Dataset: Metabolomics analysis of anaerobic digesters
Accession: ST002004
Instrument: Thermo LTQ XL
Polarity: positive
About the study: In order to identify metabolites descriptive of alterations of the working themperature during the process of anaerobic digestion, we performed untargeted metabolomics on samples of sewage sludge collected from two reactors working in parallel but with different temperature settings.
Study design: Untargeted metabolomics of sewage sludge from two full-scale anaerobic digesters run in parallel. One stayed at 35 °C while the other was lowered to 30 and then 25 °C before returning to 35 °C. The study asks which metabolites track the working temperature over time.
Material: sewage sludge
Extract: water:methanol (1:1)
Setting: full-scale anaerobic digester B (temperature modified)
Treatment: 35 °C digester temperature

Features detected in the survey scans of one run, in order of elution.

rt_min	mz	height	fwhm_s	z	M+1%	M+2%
9.69	720.912	8.7e3	18	-	-	-
9.70	118.086	3.6e5	4	-	-	-
9.70	325.072	4.2e4	23	-	-	-
9.70	326.067	3.7e4	21	-	-	-
9.70	500.625	2.9e4	5	-	-	-
9.70	297.990	1.7e4	32	-	-	-
9.70	705.894	1.5e4	20	-	-	-
9.70	314.047	1.2e4	21	-	-	-
9.70	198.950	9.2e3	12	-	-	-
9.70	484.640	8.7e3	10	-	-	-
9.72	123.091	2.2e5	22	-	-	-
9.72	165.109	1.2e5	14	-	-	-
9.72	370.013	3.9e4	15	-	-	-
9.72	316.063	3.8e4	10	-	-	-
9.72	523.301	2.5e4	31	-	-	-
9.72	268.097	2.4e4	8	-	-	-
9.72	72.080	1.3e4	13	-	-	-
9.72	419.276	1.2e4	26	-	-	-
9.72	511.213	1.1e4	15	-	-	-
9.72	307.043	1.0e4	13	-	-	-
9.72	327.029	9.5e3	17	-	-	-
9.73	349.084	4.2e4	14	-	-	-
9.73	178.125	3.1e4	39	-	-	-
9.73	105.042	2.0e4	7	-	-	-
9.73	493.984	1.6e4	8	-	-	-
9.73	104.107	1.5e4	17	-	-	-
9.73	98.975	1.4e4	13	-	-	-
9.73	695.931	1.4e4	17	-	-	-
9.75	731.960	1.6e4	24	2	62	-
9.75	742.425	1.5e4	21	-	-	-
9.75	515.636	1.1e4	13	-	-	-
9.76	343.002	2.0e4	16	-	-	-
9.76	354.039	1.6e4	13	-	-	-
9.76	286.126	1.0e4	26	-	-	-
9.78	332.057	3.3e5	16	1	7	6
9.78	308.095	2.4e5	39	-	-	-
9.78	305.047	1.1e5	17	1	8	-
9.78	322.073	6.6e4	17	-	-	-
9.78	288.117	2.8e4	19	-	-	-
9.78	286.129	1.2e4	10	-	-	-
9.78	254.157	9.7e3	10	-	-	-
9.78	522.612	9.2e3	6	-	-	-
9.79	508.659	2.1e4	15	-	-	-
9.79	212.086	2.0e4	32	-	-	-
9.79	555.240	9.4e3	17	-	-	-
9.79	796.414	8.2e3	9	-	-	-
9.80	384.081	2.6e4	36	-	-	-
9.80	515.301	2.2e4	8	-	-	-
9.80	753.471	1.7e4	19	2	97	-
9.80	537.675	1.7e4	4	3	72	-
9.80	763.937	1.5e4	19	1	57	-
9.80	391.284	1.3e4	15	-	-	-
9.80	260.160	1.2e4	15	-	-	-
9.80	346.163	1.0e4	14	-	-	-
9.80	158.985	8.2e3	12	-	-	-
9.82	64.015	4.1e5	4	-	-	-
9.82	60.044	3.7e5	5	-	-	-
9.82	189.123	1.4e4	47	-	-	-
9.82	727.908	1.4e4	16	-	-	-
9.83	176.139	2.9e5	7	-	-	-
9.83	224.069	4.1e4	16	-	-	-
9.83	288.117	2.6e4	13	-	-	-
9.83	523.668	1.5e4	10	-	-	-
9.83	286.097	1.3e4	16	-	-	-
9.83	222.151	1.0e4	11	-	-	-
9.85	88.075	1.0e5	45	-	-	-
9.85	508.326	2.3e4	9	-	-	-
9.85	309.098	2.1e4	32	-	-	-
9.85	529.976	1.7e4	13	3	63	-
9.85	507.328	1.3e4	25	-	-	-
9.85	593.202	1.0e4	16	-	-	-
9.85	60.057	9.7e3	29	-	-	-
9.86	498.981	3.0e4	5	-	-	-
9.86	522.999	2.2e4	10	3	98	-
9.86	435.250	1.7e4	18	-	-	-
9.86	764.438	1.7e4	16	-	-	-
9.86	310.091	1.4e4	34	-	-	-
9.86	406.201	1.0e4	12	-	-	-
9.86	114.091	1.0e4	19	-	-	-
9.86	739.457	9.3e3	21	-	-	-
9.88	325.072	5.3e4	8	-	-	-
9.88	286.108	3.9e4	15	-	-	-
9.88	104.992	3.7e4	10	-	-	-
9.88	326.068	3.7e4	7	-	-	-
9.88	508.323	2.9e4	11	-	-	-
9.88	774.401	1.7e4	18	2	68	-
9.88	785.949	1.7e4	8	2	79	-
9.88	567.328	1.7e4	38	-	-	-
9.88	299.036	1.5e4	13	-	-	-
9.88	463.302	1.2e4	4	-	-	-
9.88	538.343	8.4e3	10	-	-	-
9.89	247.057	3.0e4	7	-	-	-
9.89	146.093	1.6e4	14	-	-	-
9.89	289.112	1.3e4	26	-	-	-
9.91	197.059	3.1e4	8	-	-	-
9.91	609.175	1.5e4	8	-	-	-
9.92	263.178	1.1e5	4	-	-	-
9.92	281.189	8.6e4	3	-	-	-
9.92	59.061	1.7e4	12	-	-	-
9.94	165.109	2.3e5	5	1	7	-
9.94	449.216	5.9e4	3	-	-	-
9.94	342.027	2.7e4	6	-	-	-
9.94	382.041	2.2e4	4	-	-	-
9.94	119.089	2.1e4	6	-	-	-
9.94	330.151	1.6e4	7	-	-	-
9.94	144.101	1.5e4	13	-	-	-
9.94	401.035	1.2e4	4	-	-	-
9.94	513.656	1.1e4	10	-	-	-
9.95	222.112	1.8e4	4	-	-	-
9.97	268.097	3.8e4	10	-	-	-
9.97	302.991	2.5e4	9	-	-	-
9.98	361.120	1.5e4	20	-	-	-
9.98	207.159	1.4e4	40	-	-	-
10.00	303.084	8.0e4	16	-	-	-
10.00	303.054	6.4e4	14	-	-	-
10.00	303.047	6.1e4	7	-	-	-
10.00	320.111	2.9e4	13	-	-	-
10.00	303.142	2.8e4	10	-	-	-
10.00	320.080	2.6e4	19	-	-	-
10.00	307.059	2.4e4	16	-	-	-
10.00	303.029	1.5e4	16	-	-	-
10.00	269.106	1.3e4	11	-	-	-
10.00	194.736	8.7e3	48	-	-	-
10.01	82.096	1.4e4	7	-	-	-
10.01	146.094	1.2e4	6	-	-	-
10.03	605.127	3.2e5	11	-	-	-
10.03	630.667	2.3e4	11	-	-	-
10.03	301.847	9.7e3	8	-	-	-
10.04	607.122	4.5e4	9	1	32	-
10.04	414.320	2.2e4	27	-	-	-
10.04	643.083	2.0e4	15	-	-	-
10.04	451.064	2.0e4	9	-	-	-
10.06	303.060	2.0e5	10	1	31	-
10.06	303.075	1.3e5	19	1	14	17
10.06	320.085	8.8e4	9	-	-	-
10.06	303.051	7.0e4	10	-	-	-
10.06	320.103	5.7e4	20	-	-	-
10.06	321.089	3.9e4	13	-	-	-
10.06	320.106	2.9e4	20	-	-	-
10.06	362.104	2.0e4	5	-	-	-
10.06	324.085	1.3e4	7	-	-	-
10.07	303.058	1.2e5	17	-	-	-
10.07	268.103	8.7e4	30	-	-	-
10.07	279.158	1.8e4	15	-	-	-
10.07	320.260	1.6e4	11	-	-	-
10.07	304.295	1.2e4	11	-	-	-
10.09	606.130	4.2e4	11	-	-	-
10.09	502.372	2.7e4	27	-	-	-
10.09	631.169	1.6e4	11	-	-	-
10.09	320.072	1.4e4	6	-	-	-
10.09	319.928	1.3e4	16	-	-	-
10.10	303.088	4.2e4	16	-	-	-
10.10	320.113	2.5e4	16	-	-	-
10.10	303.099	2.3e4	11	-	-	-
10.12	303.035	2.2e4	14	-	-	-
10.12	149.004	1.6e4	4	-	-	-
10.12	306.075	1.4e4	19	-	-	-
10.12	77.071	1.1e4	12	-	-	-
10.13	303.078	8.6e4	18	-	-	-
10.13	303.051	4.8e4	9	-	-	-
10.13	458.346	3.2e4	17	1	37	-
10.13	391.284	1.2e4	19	-	-	-
10.14	164.103	2.5e4	8	-	-	-
10.14	289.112	2.2e4	14	-	-	-
10.16	286.127	1.8e4	20	-	-	-
10.17	303.102	1.5e4	5	-	-	-
10.17	306.263	1.3e4	11	-	-	-
10.19	303.095	2.6e4	17	-	-	-
10.20	229.154	2.6e4	11	-	-	-
10.20	370.295	2.4e4	16	-	-	-
10.20	305.057	1.3e4	7	-	-	-
10.22	146.093	2.2e4	13	-	-	-
10.22	146.099	1.2e4	20	-	-	-
10.23	341.023	3.6e5	23	-	-	-
10.23	286.107	4.5e4	25	-	-	-
10.23	797.499	8.7e3	10	-	-	-
10.25	165.109	2.7e5	9	-	-	-
10.25	81.987	2.0e4	15	-	-	-
10.25	553.208	1.3e4	12	-	-	-
10.26	570.162	4.5e4	21	-	-	-
10.26	277.052	4.0e4	15	-	-	-
10.26	343.018	3.2e4	7	-	-	-
10.26	567.026	2.8e4	9	-	-	-
10.26	401.035	2.1e4	18	-	-	-
10.26	557.682	1.9e4	5	-	-	-
10.26	451.212	1.7e4	5	-	-	-
10.26	164.049	1.5e4	18	-	-	-
10.26	538.009	1.4e4	15	-	-	-
10.26	303.092	1.3e4	10	-	-	-
10.26	164.098	1.2e4	10	-	-	-
10.26	144.101	1.1e4	10	-	-	-
10.26	543.341	1.1e4	9	-	-	-
10.28	164.116	3.2e4	11	-	-	-
10.28	303.081	3.0e4	10	-	-	-
10.28	164.115	2.8e4	15	-	-	-
10.28	59.061	1.9e4	13	-	-	-
10.28	552.686	1.8e4	15	-	-	-
10.28	571.219	1.6e4	18	-	-	-
10.28	503.376	1.2e4	10	-	-	-
10.28	104.107	1.0e4	12	-	-	-
